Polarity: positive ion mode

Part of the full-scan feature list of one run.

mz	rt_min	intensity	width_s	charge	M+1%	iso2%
655.196	4.74	6.0e1	2	1	40	-
321.060	4.76	1.4e2	3	-	-	-
479.119	4.77	4.8e1	3	-	-	-
113.965	4.80	5.8e1	45	-	-	-
802.220	4.84	2.3e3	4	1	39	11
801.219	4.85	7.2e3	3	1	37	12
854.133	4.85	7.9e1	2	-	-	-
678.092	4.85	4.8e1	4	-	-	-
741.200	4.85	2.1e3	3	1	38	12
331.082	4.85	4.5e2	3	-	-	-
771.210	4.86	6.7e3	4	1	44	13
177.056	4.86	6.9e1	5	-	-	-
793.196	4.86	4.4e1	5	-	-	-
493.134	4.87	5.9e2	3	1	27	-
825.127	4.87	1.1e2	4	1	34	27
824.128	4.87	1.1e2	3	-	-	-
347.080	4.90	8.1e1	3	-	-	-
385.123	4.90	6.5e1	5	-	-	-
655.188	4.91	3.5e2	4	1	34	-
128.953	4.91	5.7e1	27	-	-	-
141.962	4.93	4.5e1	18	-	-	-
207.067	4.94	4.4e1	4	-	-	-
515.154	4.95	1.9e2	3	-	-	-
182.190	4.99	9.0e1	4	-	-	-
595.174	4.99	5.4e1	8	-	-	-
639.191	5.03	1.0e3	3	1	33	10
569.818	5.04	4.5e1	4	-	-	-
113.964	5.05	6.1e1	40	-	-	-
594.278	5.06	4.7e1	4	-	-	-
186.957	5.07	5.2e1	27	-	-	-
130.966	5.07	6.3e1	5	1	6	-
347.074	5.08	7.0e1	3	-	-	-
577.154	5.09	3.8e2	3	1	29	-
509.134	5.09	6.1e1	5	-	-	-
625.173	5.12	2.7e2	3	-	-	-
317.032	5.12	4.7e1	4	-	-	-
741.197	5.13	2.4e2	4	1	48	-
128.954	5.14	5.5e1	12	-	-	-
771.213	5.16	3.0e2	4	1	42	12
801.228	5.16	1.1e2	3	-	-	-
639.195	5.17	5.1e1	4	-	-	-
111.018	5.21	6.1e1	4	-	-	-
141.963	5.21	4.3e1	13	-	-	-
353.089	5.23	3.2e2	3	1	19	-
859.189	5.25	5.0e2	3	1	41	16
891.189	5.26	4.4e1	4	-	-	-
829.175	5.29	7.8e1	5	1	47	-
493.123	5.29	3.9e3	5	1	36	-
985.259	5.29	8.5e2	3	1	53	-
1039.175	5.29	9.7e1	3	-	-	-
588.082	5.29	9.3e1	4	-	-	-
331.082	5.29	7.4e1	4	-	-	-
829.187	5.30	8.1e1	5	-	-	-
592.053	5.30	4.9e1	4	-	-	-
463.124	5.32	2.1e2	4	-	-	-
214.181	5.33	1.6e2	4	-	-	-
128.953	5.36	5.8e1	17	-	-	-
158.962	5.40	1.5e2	97	-	-	-
744.205	5.49	6.4e1	3	-	-	-
831.230	5.50	2.9e2	2	-	-	-
832.223	5.50	1.1e2	3	-	-	-
493.134	5.51	4.6e2	4	1	26	10
745.203	5.51	1.2e2	4	1	40	-
719.216	5.52	5.6e2	4	1	38	14
515.153	5.52	1.7e2	4	1	31	-
754.258	5.52	8.8e1	3	-	-	-
759.214	5.52	4.9e1	5	-	-	-
141.959	5.52	4.5e1	6	-	-	-
689.205	5.53	4.7e2	4	1	34	-
130.968	5.55	7.2e1	29	-	-	-
557.163	5.56	4.6e1	5	-	-	-
113.966	5.59	5.9e1	6	-	-	-
659.194	5.63	1.1e2	4	-	-	-
801.220	5.67	2.8e2	3	1	41	-
113.964	5.67	6.5e1	13	-	-	-
130.966	5.67	6.8e1	6	-	-	-
567.170	5.67	6.7e1	5	-	-	-
323.142	5.70	8.5e1	2	-	-	-
689.207	5.71	4.6e2	4	1	42	11
771.210	5.74	5.4e1	5	-	-	-
411.040	5.76	2.5e2	4	-	-	-
141.959	5.76	4.3e1	5	-	-	-
213.152	5.77	6.5e1	5	-	-	-
128.954	5.77	6.0e1	31	-	-	-
579.137	5.80	8.5e1	4	1	36	-
186.962	5.81	4.9e1	4	-	-	-
557.167	5.83	2.2e2	4	-	-	-
111.019	5.85	7.3e1	45	-	-	-
699.191	6.04	8.2e1	4	1	33	-
186.958	6.05	5.8e1	33	-	-	-
659.195	6.06	7.0e1	4	-	-	-
689.210	6.12	1.2e2	4	1	37	-
130.968	6.16	7.6e1	46	-	-	-
557.166	6.22	6.8e1	3	-	-	-
689.202	6.27	5.8e1	4	1	35	-
430.134	6.31	7.0e1	4	-	-	-
761.229	6.38	1.3e3	4	1	41	12
796.266	6.38	3.1e2	4	1	41	-
801.218	6.38	1.4e2	4	-	-	-
557.166	6.39	5.6e2	4	1	34	9
873.178	6.39	1.3e2	4	1	54	-
810.274	6.39	4.9e1	3	-	-	-
778.235	6.40	6.1e1	4	-	-	-
729.214	6.46	4.2e1	3	-	-	-
186.957	6.47	5.0e1	4	-	-	-
186.961	6.52	5.1e1	11	-	-	-
186.958	6.66	5.7e1	8	-	-	-
128.952	6.67	5.1e1	4	-	-	-
130.968	6.75	7.4e1	42	-	-	-
141.964	6.85	5.3e1	4	-	-	-
141.961	6.89	4.8e1	37	-	-	-
128.952	6.90	6.5e1	13	-	-	-
186.960	7.00	5.8e1	26	-	-	-
497.155	7.01	4.3e1	4	-	-	-
186.958	7.04	6.3e1	16	-	-	-
331.083	7.06	4.7e2	5	1	23	-
128.952	7.07	5.7e1	11	-	-	-
527.159	7.09	1.9e2	4	-	-	-
527.154	7.09	1.6e2	6	-	-	-
364.136	7.13	2.3e2	6	1	27	-
715.368	7.13	8.9e1	4	1	32	-
307.087	7.13	4.2e1	5	-	-	-
275.199	7.14	6.7e2	4	-	-	-
710.371	7.14	5.2e2	3	1	67	23
293.212	7.14	4.6e2	5	1	22	-
351.216	7.14	2.7e2	4	-	-	-
195.139	7.14	1.9e2	5	1	19	-
713.376	7.14	1.7e2	4	-	-	-
276.208	7.14	1.4e2	5	-	-	-
383.154	7.14	1.3e2	6	1	23	67
352.226	7.14	7.9e1	4	-	-	-
149.133	7.14	7.2e1	6	-	-	-
266.066	7.14	6.9e1	7	-	-	-
307.092	7.15	5.2e1	7	-	-	-
257.193	7.15	5.0e1	3	-	-	-
186.962	7.26	6.3e1	3	-	-	-
527.158	7.28	9.9e1	6	-	-	-
113.964	7.28	6.4e1	8	-	-	-
128.954	7.31	6.7e1	23	-	-	-
113.966	7.44	7.2e1	158	-	-	-
186.959	7.46	5.6e1	23	-	-	-
323.086	7.49	5.3e1	3	-	-	-
165.127	7.49	4.3e1	6	-	-	-
714.401	7.56	5.6e2	4	1	71	24
195.139	7.56	2.7e2	6	1	18	-
277.218	7.56	2.6e2	4	1	20	-
717.410	7.56	2.1e2	3	-	-	-
149.134	7.56	1.1e2	4	-	-	-
387.171	7.56	8.1e1	7	-	-	-
719.408	7.56	8.0e1	3	-	-	-
177.130	7.56	4.4e1	3	-	-	-
295.229	7.57	4.6e2	6	1	20	-
366.152	7.57	1.0e2	7	-	-	-
507.372	7.57	6.1e1	2	-	-	-
267.068	7.57	4.8e1	5	-	-	-
685.454	7.57	4.5e1	3	-	-	-
307.093	7.58	1.2e2	4	-	-	-
266.066	7.58	9.6e1	5	-	-	-
213.150	7.58	6.7e1	3	-	-	-
159.117	7.58	4.4e1	6	1	16	-
598.319	7.65	2.4e2	3	-	-	-
599.321	7.65	1.6e2	3	1	35	39
179.142	7.66	3.9e2	6	-	-	-
482.235	7.66	3.4e2	3	1	46	13
161.133	7.66	3.2e2	6	1	14	-
197.157	7.66	1.4e2	4	-	-	-
269.086	7.67	1.4e2	3	-	-	-
238.067	7.67	1.4e2	8	-	-	-
197.154	7.67	1.3e2	7	-	-	-
180.149	7.67	8.1e1	7	-	-	-
279.094	7.68	1.3e2	8	-	-	-
227.126	7.69	6.9e1	5	-	-	-
186.961	7.75	5.6e1	8	-	-	-
186.958	7.83	6.7e1	11	-	-	-
549.304	7.91	1.3e2	7	1	33	13
567.318	7.91	7.3e1	6	1	46	-
638.237	7.91	5.8e1	7	-	-	-
549.312	7.92	1.2e2	6	-	-	-
158.963	7.97	1.7e2	323	-	-	-
112.017	7.99	4.6e1	10	-	-	-
141.962	8.02	5.4e1	23	-	-	-
130.968	8.05	8.0e1	41	-	-	-
186.961	8.22	6.4e1	17	-	-	-
141.960	8.28	4.4e1	18	-	-	-
141.964	8.30	5.4e1	10	-	-	-
128.952	8.36	5.9e1	9	-	-	-
186.957	8.37	6.0e1	9	-	-	-
186.963	8.44	5.4e1	8	-	-	-
130.968	8.49	6.6e1	25	-	-	-
128.957	8.49	5.4e1	5	-	-	-
112.016	8.51	5.1e1	67	-	-	-
113.966	8.52	7.9e1	71	-	-	-
141.966	8.56	4.5e1	3	-	-	-
186.958	8.61	6.1e1	8	-	-	-
186.961	8.63	6.3e1	5	-	-	-
141.960	8.65	5.6e1	4	-	-	-
186.960	8.77	6.6e1	6	-	-	-
128.953	8.85	6.0e1	38	-	-	-
186.960	8.96	6.5e1	12	-	-	-
130.968	8.99	7.0e1	89	-	-	-
